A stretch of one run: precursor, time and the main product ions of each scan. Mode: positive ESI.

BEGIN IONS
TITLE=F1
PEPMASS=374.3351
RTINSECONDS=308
102.0539 9
129.0664 6
133.0350 5
133.0993 8
135.1159 7
137.1244 6
143.0838 5
158.0940 7
175.0725 6
177.0107 5
231.9057 8
232.9434 6
242.8642 5
252.2611 5
262.1907 7
264.8852 6
266.2863 8
267.0403 9
276.8862 8
285.9268 7
292.2954 11
300.8948 5
309.1813 7
310.3080 100
311.3204 23
312.3064 8
321.2654 10
327.1242 5
328.3186 5
329.3200 5
330.9147 5
335.8750 5
336.9262 5
345.0961 6
356.3104 6
366.8688 6
END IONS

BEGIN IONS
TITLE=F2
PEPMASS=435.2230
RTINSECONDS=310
135.1094 62
184.1975 66
194.9351 63
198.9345 49
205.1066 54
219.0926 52
235.0570 62
252.0912 63
265.1355 49
270.1071 76
276.9004 52
320.1722 53
327.2368 49
345.7038 59
347.8496 50
355.1890 66
357.1950 49
365.2061 50
374.2025 53
377.6986 54
378.2132 69
391.1724 64
391.6921 66
392.6893 52
394.1104 57
397.2101 52
397.6743 76
397.7179 75
406.1995 57
406.6904 55
413.2143 50
417.7008 58
426.2046 100
426.7302 56
427.1990 50
433.2598 70
END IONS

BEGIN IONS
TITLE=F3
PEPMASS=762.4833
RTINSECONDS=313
139.0962 11
158.9613 10
166.0878 9
196.1331 100
197.1377 7
221.1148 11
241.1926 7
284.1063 9
288.9256 10
306.2214 12
355.1849 10
356.9049 9
379.0104 7
441.2486 11
467.2778 7
474.9409 8
478.8264 7
491.3052 8
492.0864 8
496.2451 7
505.2008 8
505.7646 10
517.3147 8
559.5104 11
563.2025 7
599.0853 8
604.3676 8
616.8340 7
649.1528 7
653.1648 10
676.8594 11
727.1404 7
745.4461 30
746.4385 26
747.4400 7
747.4860 7
END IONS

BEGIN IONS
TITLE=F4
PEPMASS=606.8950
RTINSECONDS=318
130.0859 25
134.0931 100
166.0492 22
200.9574 20
239.1362 62
243.9449 18
277.0521 18
289.2990 24
291.1651 24
292.1630 22
355.1734 18
412.2916 21
412.7765 23
427.7782 17
441.2984 18
461.7955 20
462.2895 44
462.7925 28
469.0473 19
500.2473 18
509.8589 18
524.1679 23
527.8510 21
528.3450 20
541.2639 19
542.3438 21
542.7837 18
542.8338 39
542.9274 39
543.3448 23
543.7068 23
545.0766 19
545.2178 21
592.1683 18
604.3478 32
604.8173 22
END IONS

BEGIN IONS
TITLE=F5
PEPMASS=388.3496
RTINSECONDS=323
95.0864 9
98.9834 8
100.0774 11
109.0935 9
121.1014 14
136.1150 10
149.1288 11
156.0564 13
170.1597 9
180.9755 14
184.0757 11
186.9952 9
189.1295 8
191.0530 9
195.0515 10
212.2039 10
223.0842 10
231.0722 14
238.1208 11
243.0785 8
263.0554 11
263.1587 10
267.1058 13
281.1718 9
287.1502 8
289.2585 12
307.3228 10
308.3180 9
323.1950 8
324.3247 100
325.3282 41
325.3740 10
329.1688 10
348.1832 9
351.0336 9
370.3322 9
END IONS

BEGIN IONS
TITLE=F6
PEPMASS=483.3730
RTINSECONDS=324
113.0419 9
113.1403 14
119.0865 9
124.0764 11
129.0714 10
135.0817 9
137.0952 26
144.0905 8
171.0752 11
197.2009 35
198.0598 8
198.2223 10
236.2701 8
242.0656 9
251.0812 9
270.8667 8
277.9049 8
281.2580 100
282.2624 21
283.2588 9
291.2393 9
305.8321 12
338.3099 8
339.2360 8
350.2631 9
367.2774 9
369.2735 9
371.2212 10
382.1678 9
393.3016 11
395.8629 9
398.2582 8
451.3344 57
452.3390 40
463.2993 10
481.2635 11
END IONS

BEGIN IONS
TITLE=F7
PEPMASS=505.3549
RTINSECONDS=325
119.0844 41
145.0959 52
159.0645 45
165.0791 32
181.0831 37
225.1405 47
241.9479 38
249.1455 36
259.0815 39
271.1580 48
288.9243 35
293.1512 36
302.1367 41
303.2239 37
305.9818 42
314.8883 37
321.2452 42
336.8582 32
336.9239 33
348.1246 50
376.8407 39
381.2074 43
387.0701 42
396.0094 52
415.2358 35
424.6896 54
429.2338 52
437.2286 33
473.3209 100
473.3949 33
474.3229 44
484.1552 43
503.1017 33
503.2534 35
503.2892 48
503.3204 36
END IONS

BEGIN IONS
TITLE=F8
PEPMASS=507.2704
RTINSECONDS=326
131.0457 60
142.9342 67
154.1357 77
196.0312 73
207.1007 100
214.0345 60
218.9216 66
219.9446 67
230.1034 59
239.9426 68
241.1958 81
275.0255 79
280.1551 85
280.9518 63
291.9083 64
295.1612 60
296.2906 59
307.1382 62
317.9500 70
342.2632 75
345.2077 74
348.2020 66
348.9191 67
353.2112 58
377.1917 68
391.1720 85
392.8940 79
418.3352 79
427.9681 62
450.2068 58
469.1642 67
473.1992 75
473.3117 93
474.3211 63
475.3359 71
505.3117 78
END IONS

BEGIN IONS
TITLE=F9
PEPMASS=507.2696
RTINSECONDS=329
113.8435 100
124.9929 67
125.0908 67
132.9039 73
141.0507 70
158.9588 64
205.1198 94
210.2132 76
221.9328 67
237.1229 73
251.1365 71
265.0920 82
322.9077 76
344.8810 86
345.1915 64
348.2785 61
352.8694 88
353.1423 77
355.8816 89
357.1216 73
359.8007 67
361.0929 68
381.2401 68
383.2206 79
386.1364 79
397.2437 71
425.1466 83
452.8861 67
462.1962 61
463.2365 91
464.2480 97
467.2975 67
487.9081 61
501.8183 65
505.2702 68
505.3370 74
END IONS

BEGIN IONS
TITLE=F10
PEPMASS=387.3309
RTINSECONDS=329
99.0504 13
113.1015 9
115.0845 100
116.0773 19
121.1032 15
129.1317 16
133.0898 10
141.0648 14
150.1290 12
151.1452 11
154.0436 12
159.0736 17
167.0195 10
169.0964 10
179.9937 11
219.2034 9
248.2370 14
261.9324 11
279.1555 12
279.2686 10
298.2693 11
322.3029 13
323.1903 12
323.3110 13
324.3004 14
324.3326 11
332.7775 12
340.2104 11
340.3199 45
341.3273 19
342.3207 11
350.1381 9
356.1144 11
363.1494 11
379.9471 10
384.2381 14
END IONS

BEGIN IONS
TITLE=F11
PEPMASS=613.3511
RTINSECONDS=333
168.1358 60
177.1436 69
179.0692 72
181.0186 89
195.0656 78
213.0951 75
243.0726 66
257.0031 82
259.9532 60
285.2684 60
308.2520 60
332.8880 80
335.1650 54
341.1597 68
349.1907 60
353.1664 77
356.2062 80
367.2282 72
371.1869 66
387.0539 63
387.2380 66
412.7085 63
421.2223 65
456.8272 62
465.2412 100
473.2539 78
511.2600 65
512.2783 98
532.9028 83
535.8288 77
552.3268 57
555.3853 78
575.3638 63
588.2481 68
594.2148 94
601.2701 55
END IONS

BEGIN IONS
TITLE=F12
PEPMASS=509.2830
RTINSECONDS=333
121.0227 84
123.0762 92
179.1065 81
184.0726 56
189.1653 68
195.1017 79
203.0651 74
244.1381 92
253.1317 58
261.0872 67
263.1171 100
283.9187 44
287.1236 44
288.9137 56
290.9333 79
319.1472 71
326.1539 74
348.0759 47
353.1253 66
357.8081 58
368.2778 81
372.8521 66
377.1494 77
380.2438 49
387.1362 77
402.2712 70
403.0100 53
411.1856 47
424.1192 47
438.8817 71
463.0117 56
476.2652 55
481.0417 77
506.3247 58
507.2656 51
507.3194 51
END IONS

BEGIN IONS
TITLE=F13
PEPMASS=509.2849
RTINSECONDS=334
104.1069 88
109.0622 87
157.1172 77
177.1194 77
179.1062 66
185.0733 62
201.0731 62
204.0501 66
213.0919 72
214.9523 84
233.0256 76
235.1724 62
242.8892 64
247.1727 100
314.1673 49
323.1519 64
324.8858 70
325.8982 78
336.7987 59
347.2255 88
351.1863 62
365.9016 53
389.2058 69
397.2091 55
398.7019 50
399.8313 62
404.8012 58
430.4002 54
469.3447 54
473.2635 61
477.2943 70
479.1832 73
479.2267 65
489.2865 59
506.8300 57
507.2740 57
END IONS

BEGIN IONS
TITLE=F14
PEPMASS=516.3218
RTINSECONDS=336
99.0427 11
104.1055 43
121.1012 11
126.0009 13
153.0920 12
157.0248 13
158.9761 13
163.0189 13
184.0706 100
186.1658 12
219.1328 11
221.0139 14
222.0684 15
237.1525 10
258.1108 23
266.9135 12
275.1903 12
276.1681 15
310.1199 11
313.1272 11
315.1520 11
332.2556 11
333.1975 17
339.6827 15
343.2242 12
365.0870 11
381.2681 14
391.1239 14
421.4582 17
432.9511 15
442.7206 12
445.3795 12
455.2074 13
496.3684 11
514.2629 16
514.3618 11
END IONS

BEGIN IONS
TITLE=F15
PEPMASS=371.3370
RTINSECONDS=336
121.0969 11
122.0822 13
133.0167 12
137.0614 14
139.9870 11
144.0878 16
146.0053 14
157.9988 13
161.9990 14
175.0093 11
177.0107 14
178.9942 12
187.0086 10
194.0185 12
227.0429 19
237.9240 10
238.0591 11
241.1036 11
242.1018 12
243.0979 27
244.1157 11
255.1235 15
261.0222 13
268.2623 100
269.2634 22
270.2718 12
302.1458 14
305.1502 12
322.1540 28
323.1659 14
323.8962 11
324.1760 27
325.1634 11
326.1782 14
334.1581 10
354.1819 22
END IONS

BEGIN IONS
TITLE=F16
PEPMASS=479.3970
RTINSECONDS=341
98.0550 31
104.1075 31
114.0627 31
116.0708 63
119.0806 35
124.9977 27
147.1162 24
158.0812 100
159.0817 28
161.1293 26
171.1164 24
172.1959 24
184.0722 27
189.1624 29
203.1386 31
217.1142 25
218.0448 25
223.1288 24
258.1143 27
259.2379 26
266.1471 30
279.1431 32
298.9238 28
318.2159 25
319.1752 25
330.2276 28
344.9265 24
375.2497 31
380.1852 28
384.1887 26
402.2974 41
410.1768 25
420.3198 95
421.1973 25
421.3214 40
436.2376 31
END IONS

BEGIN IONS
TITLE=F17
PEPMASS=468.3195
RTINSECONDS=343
104.1070 67
105.1090 12
124.9980 6
148.9568 7
159.1121 6
166.0649 7
175.1152 8
184.0724 100
185.0736 8
186.1447 7
195.1797 8
199.0355 10
208.1447 7
211.1937 8
228.0854 8
234.0085 8
243.0138 6
258.1116 7
260.1138 7
277.1819 6
285.2452 29
285.2853 6
286.2368 8
290.9810 6
307.2257 6
357.1683 6
374.2409 7
377.3506 8
392.1018 6
407.1485 6
411.6743 6
449.3040 7
450.2927 6
451.3071 8
454.7964 6
466.3434 9
END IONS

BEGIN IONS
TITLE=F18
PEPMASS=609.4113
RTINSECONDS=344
107.9700 44
181.0831 31
213.1709 28
236.0804 33
236.9466 28
243.0140 35
266.9145 29
284.9831 28
294.1368 46
307.1770 29
314.1929 36
333.2079 36
334.9431 31
336.8910 29
347.1820 28
347.9538 41
354.1624 46
366.1615 34
381.0597 31
386.8312 44
390.8696 37
406.0728 42
421.2447 39
438.1529 34
442.9359 28
452.3468 39
459.9681 32
518.4979 41
522.1751 41
524.3604 49
547.3955 100
548.4050 31
549.4173 29
560.3828 29
566.4247 33
607.4011 36
END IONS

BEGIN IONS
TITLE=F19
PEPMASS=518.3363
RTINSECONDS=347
104.1064 58
109.1010 22
113.0600 14
124.9985 14
127.1108 21
137.0574 19
139.0661 15
146.9815 17
164.0096 19
184.0719 100
185.0685 19
194.9381 18
200.9581 14
214.9181 16
222.0753 19
224.1026 15
236.1509 14
250.1802 14
253.0879 16
286.1671 16
292.9981 14
295.9591 17
309.1302 14
313.2660 14
335.1073 15
350.2260 14
366.9734 20
384.8378 18
413.2431 18
420.2474 16
454.3175 14
457.2340 18
480.2223 18
483.1970 22
500.2968 16
516.2167 15
END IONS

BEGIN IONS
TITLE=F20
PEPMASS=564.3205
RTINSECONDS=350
93.0696 4
104.1069 31
129.0445 5
135.0796 4
146.9799 24
179.0670 5
184.0737 4
213.1364 6
219.1756 5
224.0969 5
225.1170 5
225.9180 4
226.9482 5
235.1246 6
280.9995 5
289.2190 4
310.9423 5
359.2575 16
381.2408 7
382.1762 5
393.1991 5
417.2342 6
424.4730 8
434.1967 5
444.8739 5
451.4972 5
461.2253 5
465.1481 4
496.2425 5
505.2354 100
506.2413 31
507.2378 11
508.2423 5
531.7610 5
554.3273 5
564.3193 9
END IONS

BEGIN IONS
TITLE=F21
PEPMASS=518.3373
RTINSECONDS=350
96.0908 9
104.1073 54
125.0012 14
146.9821 9
163.1570 13
168.0847 10
169.1080 10
184.0728 100
190.0318 11
226.9482 12
258.1080 22
265.1264 10
269.0751 10
287.0536 9
287.1210 10
287.1513 11
292.8962 10
295.1280 10
305.0709 11
305.1613 13
307.1706 14
309.1289 14
311.2547 10
402.3043 13
413.2671 18
429.2622 21
430.2690 11
431.2573 9
437.1752 11
453.9575 9
457.2260 17
461.0537 10
475.1596 10
481.2875 11
500.3301 15
501.3586 10
END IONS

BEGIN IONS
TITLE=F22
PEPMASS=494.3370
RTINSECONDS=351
104.1068 34
184.0724 100
185.0731 9
199.0341 3
236.1482 8
258.1097 3
311.2568 10
312.2620 3
417.2414 5
476.3110 5
494.3318 11
END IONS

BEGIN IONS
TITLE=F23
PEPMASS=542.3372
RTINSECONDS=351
104.1077 34
105.1097 8
107.9682 5
109.0711 7
119.0824 6
124.9951 11
131.0873 5
134.9826 5
135.1144 7
140.0656 6
154.0350 5
158.9645 5
184.0723 100
184.8956 7
200.9559 5
203.1140 5
258.1089 7
262.9243 5
281.1364 7
287.0739 7
298.1068 6
327.0254 5
351.1881 5
367.0807 5
413.2276 5
438.2247 6
451.4974 5
458.5063 6
466.2436 5
471.2764 5
478.7022 5
479.1595 5
481.2375 7
507.2808 5
524.3111 5
525.3129 8
END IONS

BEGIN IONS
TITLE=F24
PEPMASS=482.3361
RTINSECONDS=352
104.1074 19
111.0147 8
125.0006 8
128.1125 12
132.9853 8
158.9620 10
159.1176 11
184.0717 100
184.9118 8
185.0715 9
195.0051 9
198.9884 8
204.9761 10
243.9399 10
264.1262 8
283.2464 10
293.1655 10
315.3588 11
323.1142 8
323.2609 10
331.1810 9
331.2100 9
337.1037 9
342.9756 9
347.9063 12
365.1348 9
375.1782 8
381.2160 11
399.8652 12
403.1912 9
413.1912 8
424.2969 10
442.3046 11
447.1438 9
479.7565 9
480.3255 9
END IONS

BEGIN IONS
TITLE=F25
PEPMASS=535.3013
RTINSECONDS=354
99.0549 100
131.0003 70
167.9862 69
194.9295 60
206.0682 66
222.1758 48
231.0646 67
234.0358 49
262.1915 77
262.9073 81
262.9332 58
295.1033 61
314.9127 51
326.1791 52
333.2113 53
336.1824 59
338.1997 57
339.0787 61
359.9951 49
363.0981 63
378.3331 49
397.1703 60
397.3012 58
421.2337 99
429.1674 48
441.3076 55
447.1860 64
452.2068 54
456.3128 84
468.3287 87
485.7281 76
491.3146 57
519.3361 60
533.2866 49
533.3221 66
533.3809 49
END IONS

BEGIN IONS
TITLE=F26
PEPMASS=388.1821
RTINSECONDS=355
93.0694 7
132.0845 8
141.0797 7
149.0563 6
158.9590 8
163.0739 8
175.0756 7
176.0777 6
177.1648 7
190.0450 8
202.0511 8
206.1053 6
232.0943 8
233.0631 48
235.0752 8
252.2681 7
288.0877 14
290.1396 6
302.1360 18
303.1508 10
304.1079 7
315.0950 8
315.1882 7
329.1332 7
330.1255 13
331.1314 6
333.1205 9
342.1383 6
358.1273 48
359.1295 11
360.1320 6
373.1494 100
373.2251 6
374.1506 17
375.1560 8
375.2039 7
END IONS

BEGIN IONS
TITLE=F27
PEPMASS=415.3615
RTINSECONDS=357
95.0845 14
98.0610 14
111.0877 15
113.0661 14
115.0858 100
116.0689 49
116.0888 20
117.0699 13
117.0924 17
118.0764 13
128.0602 12
145.1055 13
154.1283 17
158.0793 16
163.0370 17
163.1488 19
176.1146 14
195.0683 20
195.1044 20
213.1270 13
219.9830 13
269.1069 15
275.1586 16
279.0070 17
287.1176 15
292.2927 14
311.0465 11
344.8713 15
359.1872 15
362.3209 14
379.3206 13
380.3147 12
381.3195 11
383.1716 13
383.9780 12
389.1828 17
END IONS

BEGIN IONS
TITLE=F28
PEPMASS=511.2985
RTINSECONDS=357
105.1064 78
171.1192 55
177.1620 60
182.9300 70
184.0688 94
231.2067 64
242.9422 67
263.1622 40
271.0366 67
281.2422 52
288.1935 100
300.9266 42
302.0566 61
302.1707 40
308.9336 48
310.8921 72
311.8719 63
314.8807 93
336.8576 48
343.1291 55
355.1964 52
357.1495 55
360.2630 63
377.9381 72
383.1833 72
403.1218 61
406.7943 39
408.1643 60
413.0602 51
417.2897 46
420.9444 40
451.2716 87
473.2555 60
475.2795 64
508.3238 51
509.2845 55
END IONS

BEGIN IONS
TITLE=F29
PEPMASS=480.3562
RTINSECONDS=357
104.1063 100
105.1125 17
117.0751 7
123.1159 6
124.9983 14
125.0557 7
134.9982 6
149.1291 5
158.9614 5
165.9391 6
182.0160 5
184.0705 84
185.0821 7
188.0365 8
203.0367 5
214.9059 6
225.0506 7
228.0611 7
228.9095 5
260.0815 5
265.2552 6
271.8629 6
278.9073 6
283.2315 5
284.2372 6
293.8770 5
299.2614 10
305.1081 7
315.1915 7
321.6764 6
335.1102 7
366.1724 6
383.2067 6
397.2573 6
403.1857 6
435.1205 6
END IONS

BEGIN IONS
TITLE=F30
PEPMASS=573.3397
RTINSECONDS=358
107.9618 43
134.0890 29
164.1421 32
217.9517 27
238.8929 28
243.1723 28
277.9083 38
307.1945 35
333.0955 28
338.1086 39
351.2444 83
385.2843 47
419.8271 30
427.7631 34
441.7472 37
441.8309 29
442.2451 39
459.5628 39
491.3196 35
493.1122 32
504.2719 38
505.0946 38
505.3049 33
530.1230 29
544.2701 29
555.2266 32
561.4859 32
561.8207 34
565.2318 38
569.1231 39
570.3072 100
570.4153 38
570.8271 53
571.2537 37
571.3138 40
571.8188 32
END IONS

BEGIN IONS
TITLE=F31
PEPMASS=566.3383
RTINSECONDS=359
98.9838 4
104.1065 7
105.0823 4
107.0869 4
109.1002 4
124.9958 4
146.9801 14
149.0883 4
158.8992 4
180.1339 5
184.0728 100
185.0750 16
186.0745 4
189.1385 4
226.9512 4
245.0819 6
278.1244 5
283.1253 4
302.8813 4
333.1977 4
336.2563 4
361.2698 6
362.2765 4
383.2560 20
384.2610 6
385.2741 5
395.3172 4
447.2108 4
485.2953 4
507.2474 22
508.2589 7
509.2591 7
512.5701 4
532.2613 5
550.2676 4
564.3529 4
END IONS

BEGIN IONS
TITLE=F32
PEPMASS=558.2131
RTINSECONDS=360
104.1059 19
119.0845 5
129.0558 6
184.0735 38
185.0716 5
196.0694 6
200.0819 4
226.8882 4
226.9512 5
237.2197 5
238.2323 4
253.9088 4
284.8660 4
285.9329 5
310.1952 4
311.1599 4
312.2667 4
315.8360 5
342.1097 4
356.9175 4
368.8749 3
391.0198 4
395.1550 4
405.7968 6
416.3646 4
432.2682 5
455.2772 4
461.2546 6
474.8040 5
475.1987 5
494.5636 5
527.2134 4
538.1778 4
542.4246 4
556.3474 12
558.2053 100
END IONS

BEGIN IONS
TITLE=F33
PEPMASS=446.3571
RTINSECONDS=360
111.1174 4
114.0526 4
130.0865 4
131.0667 3
144.0995 8
232.9295 3
236.1483 100
237.1562 9
238.1561 4
259.1300 6
266.1579 5
285.2389 11
286.2583 3
289.2122 4
303.1585 4
311.1283 4
318.1498 4
325.0739 3
341.2667 5
357.1544 3
362.1819 3
367.2001 6
380.2061 3
381.2624 4
384.3415 5
385.2052 4
385.3553 5
395.1273 5
427.1218 4
428.3361 5
429.3416 13
431.3647 5
443.3849 4
444.2103 5
444.2780 3
446.3518 45
END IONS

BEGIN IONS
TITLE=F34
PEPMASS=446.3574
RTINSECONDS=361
109.0956 7
142.9391 9
144.1009 31
145.1054 6
146.1020 10
157.0502 10
173.0120 7
189.9792 7
197.1057 12
211.2093 9
214.0405 8
214.9236 9
219.0160 8
223.1295 7
236.1467 100
237.1537 28
238.1550 10
249.1076 7
254.0985 7
256.0024 9
285.1039 8
285.2382 7
327.1720 9
339.0824 9
342.2820 6
377.0027 7
378.1125 6
381.1877 10
384.3806 8
385.9625 7
387.2852 6
405.2027 11
412.2034 7
428.3390 33
429.3406 8
441.0109 7
END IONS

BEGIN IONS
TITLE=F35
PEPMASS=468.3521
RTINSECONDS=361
104.1064 80
105.9939 7
124.9980 19
134.1004 10
135.1138 9
145.0239 10
184.0728 42
185.0843 10
212.1968 8
213.2115 9
214.1395 9
217.0618 9
233.0444 10
236.1472 9
242.9176 8
252.1291 12
255.0035 8
255.0416 9
265.0707 7
269.2116 9
279.1237 8
293.1817 9
299.2582 7
300.1092 8
309.2733 10
322.1981 7
325.3028 7
327.3016 9
365.2574 16
371.2209 11
381.2606 100
382.2571 22
388.2022 8
394.2130 7
401.2103 8
430.8967 8
END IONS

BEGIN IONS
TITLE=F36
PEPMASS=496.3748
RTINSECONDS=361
100.1094 44
104.1071 30
106.9508 44
121.0994 34
145.1006 47
162.1089 46
164.0782 44
184.0220 35
184.0715 77
203.0595 41
236.1480 100
253.2680 35
273.1674 33
278.9043 32
289.9330 43
310.1643 39
311.1626 31
312.1218 43
313.2761 32
322.8736 39
331.2597 37
347.1410 41
349.2578 34
359.1158 59
361.2348 36
379.2357 43
388.2767 31
390.2715 43
396.8253 40
421.2021 32
424.2436 38
425.1488 32
466.9601 34
477.2610 38
478.3665 38
493.3063 35
END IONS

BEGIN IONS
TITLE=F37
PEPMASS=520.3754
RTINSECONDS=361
104.1040 25
121.1016 31
130.0840 34
158.9715 25
164.0756 29
173.0748 25
184.0712 100
185.0656 29
201.1610 31
213.1040 24
214.9674 25
236.1440 30
237.1548 28
249.0699 28
258.1148 27
265.1841 25
277.2084 28
292.9023 24
309.1298 27
314.0904 30
316.8972 27
319.1865 26
321.1983 30
352.1799 26
369.1340 26
373.2329 27
375.1848 32
407.2524 28
412.9270 24
431.2769 44
432.2677 27
474.3129 34
476.2914 27
502.3203 26
503.2754 24
517.1615 27
END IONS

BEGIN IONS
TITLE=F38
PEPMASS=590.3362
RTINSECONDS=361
107.9679 16
109.0999 17
123.1183 17
140.1382 16
146.9808 100
147.1141 15
169.0999 15
184.0787 17
256.9809 18
264.9735 30
293.0556 16
304.0941 14
315.1812 17
316.2067 16
318.9341 15
323.1025 17
333.2078 14
362.8631 18
376.0874 18
385.2706 47
386.2792 15
388.2728 18
398.3214 17
407.2542 31
408.2489 14
427.2442 14
443.2791 16
454.8643 14
479.0927 16
495.3462 15
531.2430 60
532.2609 38
533.2798 16
547.1567 17
550.2756 15
588.2484 17
END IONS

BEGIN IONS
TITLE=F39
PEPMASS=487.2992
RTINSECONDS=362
104.1069 58
109.0602 58
129.9861 56
131.0023 55
132.9870 54
144.1023 64
164.1059 44
194.9986 63
199.0773 79
206.9258 56
209.1131 51
219.0362 49
233.0713 51
236.1563 52
248.8716 64
270.2341 56
273.1077 80
279.1697 42
295.1131 49
314.2027 40
315.7922 48
328.8583 64
328.8872 51
328.9377 43
341.2070 54
349.2014 90
353.2108 55
384.3876 51
389.2216 42
409.1455 71
411.3424 38
428.2724 42
431.2530 100
471.1748 51
484.2372 41
485.3613 62
END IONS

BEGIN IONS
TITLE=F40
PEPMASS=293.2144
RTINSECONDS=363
102.9239 25
104.1062 100
109.0997 25
111.0394 24
112.9893 89
115.0852 25
117.0707 26
124.9986 34
131.0048 28
135.9223 25
136.9275 42
140.9141 26
145.0140 25
146.0656 31
147.0510 27
150.0393 39
162.9498 42
163.9522 50
166.0624 28
167.0432 38
168.9547 24
170.0273 28
172.9489 25
180.9514 50
183.0268 33
184.0726 44
195.0320 41
196.9472 32
197.9473 25
198.9662 40
216.9529 28
217.0701 27
226.0187 25
264.0505 29
289.0892 27
291.0586 32
END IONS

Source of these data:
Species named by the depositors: Scleractinia
Acquired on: maXis
Preparation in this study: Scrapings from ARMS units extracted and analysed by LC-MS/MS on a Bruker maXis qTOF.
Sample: material: ARMS unit scrapings; setting: coral reef with pH gradient, Papua New Guinea; method: maXis qTOF LC-MS
Study: Papua New Guinea pH gradient ARMS
